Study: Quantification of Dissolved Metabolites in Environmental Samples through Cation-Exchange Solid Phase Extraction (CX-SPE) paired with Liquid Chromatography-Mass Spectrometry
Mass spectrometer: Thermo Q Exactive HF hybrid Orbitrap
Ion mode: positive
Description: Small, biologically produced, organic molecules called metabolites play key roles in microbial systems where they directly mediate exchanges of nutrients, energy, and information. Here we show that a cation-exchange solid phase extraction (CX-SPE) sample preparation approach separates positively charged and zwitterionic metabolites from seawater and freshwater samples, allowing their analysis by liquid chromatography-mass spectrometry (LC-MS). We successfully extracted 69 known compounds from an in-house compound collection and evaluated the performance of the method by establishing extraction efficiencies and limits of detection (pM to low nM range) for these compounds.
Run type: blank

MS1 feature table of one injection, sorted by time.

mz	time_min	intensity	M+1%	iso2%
215.103	2.55	2.2e4	-	-
479.147	2.55	1.9e4	-	-
61.049	2.55	1.9e4	-	-
208.181	2.55	1.4e4	-	-
96.045	2.57	8.9e4	-	-
152.118	2.57	1.8e4	-	-
226.108	2.57	1.7e4	-	-
273.147	2.58	1.7e4	-	-
227.200	2.60	2.2e4	-	-
113.046	2.60	2.1e4	-	-
331.202	2.60	1.8e4	-	-
194.129	2.60	1.8e4	-	-
230.118	2.60	1.7e4	-	-
140.118	2.60	1.6e4	-	-
156.138	2.61	1.9e4	-	-
212.901	2.61	1.8e4	-	-
179.118	2.63	1.9e4	-	-
289.176	2.63	1.7e4	-	-
286.202	2.63	1.5e4	-	-
89.080	2.63	1.5e4	-	-
135.102	2.64	1.9e4	-	-
256.264	2.64	1.8e4	-	-
422.203	2.64	1.7e4	-	-
152.107	2.64	1.6e4	-	-
141.066	2.64	1.4e4	-	-
550.709	2.64	1.4e4	-	-
202.180	2.66	2.4e4	-	-
182.190	2.66	2.1e4	-	-
318.301	2.66	2.0e4	-	-
335.978	2.66	1.5e4	-	-
137.107	2.67	2.9e4	-	-
505.121	2.67	2.7e4	-	-
717.127	2.67	2.4e4	-	-
445.667	2.67	2.2e4	-	-
228.215	2.67	1.9e4	-	-
178.986	2.67	1.8e4	-	-
394.190	2.67	1.8e4	-	-
186.149	2.69	2.3e4	-	-
140.107	2.69	2.0e4	-	-
312.041	2.71	2.2e4	-	-
218.211	2.71	1.8e4	-	-
135.044	2.71	1.6e4	-	-
140.143	2.72	2.0e4	-	-
244.264	2.72	1.9e4	-	-
313.996	2.74	5.5e4	-	-
253.191	2.74	5.5e4	-	-
506.040	2.74	2.0e4	-	-
245.079	2.74	1.9e4	-	-
242.285	2.74	1.7e4	-	-
406.204	2.74	1.5e4	-	-
178.159	2.75	4.0e4	-	-
398.265	2.75	1.9e4	-	-
371.229	2.75	1.9e4	-	-
407.050	2.77	3.5e4	-	-
298.176	2.77	2.3e4	-	-
143.118	2.77	1.6e4	-	-
399.972	2.79	6.8e4	-	-
359.966	2.79	2.8e4	-	-
151.033	2.79	1.9e4	-	-
227.197	2.79	1.8e4	-	-
152.118	2.79	1.7e4	-	-
666.001	2.79	1.4e4	-	-
191.129	2.79	1.4e4	-	-
180.113	2.79	1.3e4	-	-
372.961	2.80	7.3e4	-	-
179.035	2.80	7.1e4	-	-
500.922	2.80	5.8e4	-	-
416.020	2.80	5.3e4	-	-
384.978	2.80	5.1e4	-	-
357.967	2.80	4.9e4	-	-
189.020	2.80	3.9e4	-	-
124.040	2.80	3.6e4	-	-
443.032	2.80	3.5e4	-	-
466.990	2.80	2.9e4	-	-
151.012	2.80	2.6e4	-	-
400.992	2.80	2.3e4	-	-
105.954	2.80	1.6e4	-	-
219.047	2.80	1.6e4	-	-
165.139	2.80	1.5e4	-	-
141.066	2.80	1.4e4	-	-
398.994	2.82	5.4e4	-	-
502.920	2.82	5.2e4	-	-
237.911	2.82	4.2e4	-	-
464.993	2.82	4.2e4	-	-
103.956	2.82	4.1e4	-	-
181.033	2.82	3.5e4	-	-
442.869	2.82	3.1e4	-	-
517.949	2.82	2.9e4	-	-
620.943	2.82	2.8e4	-	-
418.018	2.82	2.8e4	-	-
519.947	2.82	2.6e4	-	-
152.949	2.82	2.3e4	-	-
339.921	2.82	2.2e4	-	-
267.968	2.82	2.1e4	-	-
680.995	2.83	5.1e4	-	-
371.327	2.83	2.4e4	-	-
444.867	2.83	2.2e4	-	-
191.018	2.83	2.1e4	-	-
101.080	2.83	1.9e4	-	-
452.322	2.83	1.8e4	-	-
61.062	2.83	1.8e4	-	-
128.071	2.83	1.8e4	-	-
121.076	2.83	1.8e4	-	-
439.211	2.83	1.7e4	-	-
149.014	2.85	6.0e4	-	-
695.145	2.85	1.9e4	-	-
134.097	2.85	1.8e4	-	-
300.202	2.85	1.5e4	-	-
112.062	2.86	5.4e4	-	-
120.056	2.86	3.1e4	-	-
145.076	2.86	2.8e4	-	-
386.977	2.86	2.3e4	-	-
152.071	2.86	1.9e4	-	-
105.070	2.86	1.6e4	-	-
234.185	2.86	1.6e4	-	-
67.030	2.88	2.2e4	-	-
140.986	2.88	2.2e4	-	-
144.081	2.90	2.4e4	-	-
179.064	2.90	2.4e4	-	-
663.454	2.90	2.2e4	-	-
154.086	2.90	2.0e4	-	-
164.107	2.90	1.8e4	-	-
286.202	2.90	1.4e4	-	-
140.143	2.91	2.4e4	-	-
100.087	2.91	2.2e4	-	-
130.061	2.91	2.1e4	-	-
220.170	2.91	2.0e4	-	-
131.082	2.91	1.8e4	-	-
61.049	2.91	1.7e4	-	-
354.337	2.91	1.7e4	-	-
257.165	2.91	1.7e4	-	-
240.232	2.91	1.7e4	-	-
331.201	2.91	1.7e4	-	-
335.978	2.91	1.7e4	-	-
388.254	2.91	1.6e4	-	-
410.374	2.91	1.5e4	-	-
126.078	2.93	4.4e4	-	-
316.321	2.93	2.2e4	-	-
352.321	2.93	2.0e4	-	-
318.170	2.94	1.9e4	-	-
194.129	2.94	1.8e4	-	-
156.138	2.94	1.7e4	-	-
255.207	2.96	2.3e4	-	-
319.055	2.96	1.7e4	-	-
180.113	2.97	1.6e4	-	-
253.128	2.99	3.1e4	-	-
540.535	2.99	2.4e4	-	-
149.060	2.99	1.9e4	-	-
411.261	2.99	1.8e4	-	-
369.101	2.99	1.7e4	-	-
136.076	3.01	1.9e4	-	-
226.211	3.01	1.9e4	-	-
506.206	3.01	1.4e4	-	-
200.237	3.02	2.4e4	-	-
158.118	3.02	1.7e4	-	-
97.065	3.04	2.4e4	-	-
82.946	3.04	2.3e4	-	-
314.180	3.04	2.2e4	-	-
88.022	3.04	1.6e4	-	-
111.081	3.04	1.6e4	-	-
141.114	3.04	1.5e4	-	-
708.512	3.05	2.2e4	-	-
289.249	3.05	1.7e4	-	-
105.034	3.05	1.4e4	-	-
256.984	3.07	2.6e4	-	-
131.064	3.07	2.2e4	-	-
164.107	3.07	2.1e4	-	-
261.121	3.07	1.7e4	-	-
358.234	3.08	2.5e4	-	-
128.071	3.08	2.3e4	-	-
262.144	3.08	2.2e4	-	-
214.127	3.08	2.1e4	-	-
82.049	3.10	1.6e4	-	-
242.285	3.10	1.4e4	-	-
257.152	3.12	9.3e4	-	-
80.948	3.12	5.9e4	-	-
95.050	3.12	2.4e4	-	-
299.160	3.12	2.3e4	-	-
436.343	3.12	2.3e4	-	-
148.097	3.12	2.2e4	-	-
210.185	3.12	2.1e4	-	-
217.089	3.12	2.0e4	-	-
127.050	3.12	1.9e4	-	-
289.176	3.12	1.9e4	-	-
249.124	3.12	1.9e4	-	-
228.215	3.12	1.7e4	-	-
300.202	3.12	1.6e4	-	-
371.229	3.12	1.6e4	-	-
186.222	3.13	4.1e4	-	-
355.102	3.13	3.0e4	-	-
281.186	3.13	2.8e4	-	-
168.096	3.13	2.5e4	-	-
251.055	3.13	2.3e4	-	-
194.129	3.13	2.1e4	-	-
298.176	3.13	2.1e4	-	-
256.264	3.13	2.0e4	-	-
251.985	3.13	1.9e4	-	-
434.039	3.13	1.8e4	-	-
143.118	3.13	1.6e4	-	-
159.031	3.13	1.6e4	-	-
175.039	3.15	8.4e4	-	-
406.204	3.15	1.6e4	-	-
318.170	3.16	2.2e4	-	-
131.076	3.18	5.0e4	-	-
137.071	3.18	2.2e4	-	-
138.055	3.18	1.9e4	-	-
140.986	3.18	1.7e4	-	-
167.118	3.18	1.6e4	-	-
268.155	3.19	2.4e4	-	-
195.113	3.19	2.2e4	-	-
474.145	3.19	2.1e4	-	-
244.264	3.19	2.1e4	-	-
216.124	3.19	1.7e4	-	-
212.164	3.19	1.6e4	-	-
126.078	3.21	3.4e4	-	-
475.297	3.21	3.3e4	-	-
139.131	3.21	3.2e4	-	-
216.066	3.21	2.7e4	-	-
209.013	3.21	2.0e4	-	-
382.201	3.21	2.0e4	-	-
131.082	3.21	1.9e4	-	-
354.337	3.23	2.2e4	-	-
94.053	3.23	1.9e4	-	-
191.129	3.23	1.8e4	-	-
82.066	3.23	1.6e4	-	-
198.112	3.23	1.4e4	-	-
78.956	3.24	2.2e4	-	-
94.046	3.24	2.0e4	-	-
152.118	3.24	1.9e4	-	-
620.944	3.24	1.6e4	-	-
211.294	3.26	2.3e4	-	-
212.901	3.26	2.3e4	-	-
89.060	3.27	2.2e4	-	-
240.233	3.27	1.7e4	-	-
227.189	3.27	1.6e4	-	-
398.265	3.27	1.6e4	-	-
283.166	3.27	1.6e4	-	-
164.118	3.29	1.8e4	-	-
240.179	3.30	8.2e4	-	-
101.108	3.30	2.1e4	-	-
286.202	3.30	1.5e4	-	-
193.159	3.30	1.4e4	-	-
202.108	3.30	1.4e4	-	-
105.070	3.32	2.3e4	-	-
154.098	3.33	2.2e4	-	-
143.118	3.33	1.6e4	-	-
230.118	3.33	1.5e4	-	-
106.053	3.37	9.2e4	-	-
467.147	3.37	2.4e4	-	-
412.993	3.37	2.1e4	-	-
119.086	3.37	2.1e4	-	-
536.165	3.37	2.0e4	-	-
182.190	3.37	1.8e4	-	-
127.062	3.37	1.7e4	-	-
212.164	3.37	1.6e4	-	-
223.977	3.38	7.0e4	-	-
210.185	3.38	2.6e4	-	-
383.134	3.38	2.3e4	-	-
695.145	3.38	2.2e4	-	-
399.347	3.38	2.0e4	-	-
134.097	3.38	1.6e4	-	-
352.321	3.38	1.6e4	-	-
96.058	3.38	1.3e4	-	-
302.305	3.40	4.1e4	-	-
126.077	3.40	3.4e4	-	-
179.118	3.40	2.2e4	-	-
461.139	3.40	2.1e4	-	-
180.113	3.40	1.9e4	-	-
398.265	3.40	1.8e4	-	-
82.049	3.40	1.7e4	-	-
257.165	3.40	1.7e4	-	-
217.107	3.41	2.5e4	-	-
255.207	3.41	2.1e4	-	-
209.129	3.41	2.0e4	-	-
410.374	3.41	2.0e4	-	-
318.170	3.41	1.9e4	-	-
164.136	3.41	1.8e4	-	-
524.216	3.41	1.8e4	-	-
340.348	3.41	1.6e4	-	-
294.206	3.43	1.8e4	-	-
332.186	3.43	1.5e4	-	-
479.119	3.45	9.1e4	-	-
166.086	3.45	2.5e4	-	-
149.060	3.45	1.8e4	-	-
281.150	3.45	1.8e4	-	-
163.123	3.45	1.5e4	-	-
150.113	3.46	3.6e4	-	-
126.077	3.46	3.1e4	-	-
85.040	3.46	1.7e4	-	-
217.089	3.46	1.7e4	-	-
227.184	3.48	3.3e4	-	-
97.084	3.48	2.5e4	-	-
506.206	3.48	2.1e4	-	-
121.076	3.48	1.9e4	-	-
144.081	3.48	1.8e4	-	-
152.118	3.48	1.5e4	-	-
242.285	3.48	1.5e4	-	-
164.093	3.49	1.9e4	-	-
215.103	3.49	1.9e4	-	-
319.055	3.49	1.9e4	-	-
370.234	3.49	1.8e4	-	-
144.928	3.51	2.4e4	-	-
106.066	3.51	1.6e4	-	-
94.053	3.51	1.6e4	-	-
105.034	3.51	1.4e4	-	-
318.301	3.52	2.4e4	-	-
439.211	3.52	2.2e4	-	-
262.144	3.52	2.2e4	-	-
246.134	3.52	1.7e4	-	-
135.067	3.52	1.6e4	-	-
137.071	3.54	2.0e4	-	-
182.118	3.54	1.7e4	-	-
399.347	3.54	1.6e4	-	-
158.081	3.55	2.1e4	-	-
140.107	3.55	1.5e4	-	-
133.064	3.57	4.6e4	-	-
102.055	3.57	1.8e4	-	-
369.135	3.57	1.5e4	-	-
140.071	3.57	1.3e4	-	-
209.102	3.59	7.7e4	-	-
152.107	3.59	1.9e4	-	-
312.041	3.59	1.9e4	-	-
371.327	3.59	1.9e4	-	-
82.053	3.59	1.8e4	-	-
251.223	3.59	1.8e4	-	-
257.151	3.60	7.2e4	-	-
154.080	3.62	8.8e4	-	-
368.042	3.62	3.9e4	-	-
156.954	3.62	3.5e4	-	-
226.129	3.62	2.7e4	-	-
164.093	3.62	1.7e4	-	-
153.066	3.62	1.6e4	-	-
183.102	3.62	1.6e4	-	-
254.160	3.63	5.5e4	-	-
493.327	3.63	2.5e4	-	-
240.142	3.63	2.2e4	-	-
257.152	3.65	6.9e4	-	-
579.130	3.65	2.5e4	-	-
369.101	3.65	1.8e4	-	-
179.990	3.65	1.5e4	-	-
101.079	3.65	1.4e4	-	-
247.166	3.66	2.6e4	-	-
226.108	3.66	2.3e4	-	-
179.064	3.66	1.9e4	-	-
158.118	3.66	1.5e4	-	-
212.164	3.66	1.5e4	-	-
138.055	3.66	1.4e4	-	-
259.166	3.66	1.3e4	-	-
143.118	3.68	1.8e4	-	-
357.968	3.70	2.1e4	-	-
152.071	3.70	1.8e4	-	-
217.089	3.70	1.6e4	-	-
88.022	3.70	1.3e4	-	-
124.112	3.71	3.0e4	-	-
111.075	3.71	1.5e4	-	-
170.097	3.71	1.4e4	-	-
173.100	3.73	6.3e4	-	-
174.107	3.73	3.1e4	-	-
214.127	3.73	1.8e4	-	-
141.102	3.73	1.7e4	-	-
94.046	3.73	1.5e4	-	-
126.078	3.74	3.3e4	-	-
158.190	3.74	1.8e4	-	-
180.160	3.76	2.5e4	-	-
119.086	3.76	2.1e4	-	-
159.031	3.76	1.4e4	-	-
410.183	3.78	2.0e4	-	-
140.143	3.78	1.6e4	-	-
121.076	3.78	1.5e4	-	-
230.118	3.78	1.3e4	-	-
449.338	3.79	3.4e4	-	-
249.124	3.79	2.4e4	-	-
416.215	3.79	2.4e4	-	-
261.121	3.79	2.4e4	-	-
289.176	3.79	2.1e4	-	-
244.118	3.79	1.9e4	-	-
371.229	3.79	1.9e4	-	-
127.062	3.79	1.8e4	-	-
105.034	3.79	1.8e4	-	-
135.067	3.79	1.5e4	-	-
406.204	3.79	1.5e4	-	-
289.249	3.79	1.4e4	-	-
194.129	3.81	2.3e4	-	-
128.071	3.81	2.3e4	-	-
335.978	3.81	2.2e4	-	-
165.139	3.81	1.9e4	-	-
257.165	3.81	1.8e4	-	-
106.066	3.81	1.4e4	-	-
61.062	3.82	1.4e4	-	-
150.128	3.82	1.3e4	-	-
340.348	3.82	1.3e4	-	-
256.264	3.84	2.1e4	-	-
140.986	3.84	2.0e4	-	-
150.092	3.84	1.8e4	-	-
147.092	3.85	1.5e4	-	-
104.037	3.87	7.9e4	-	-
164.118	3.87	1.6e4	-	-
101.035	3.87	1.5e4	-	-
212.165	3.87	1.5e4	-	-
144.081	3.87	1.5e4	-	-
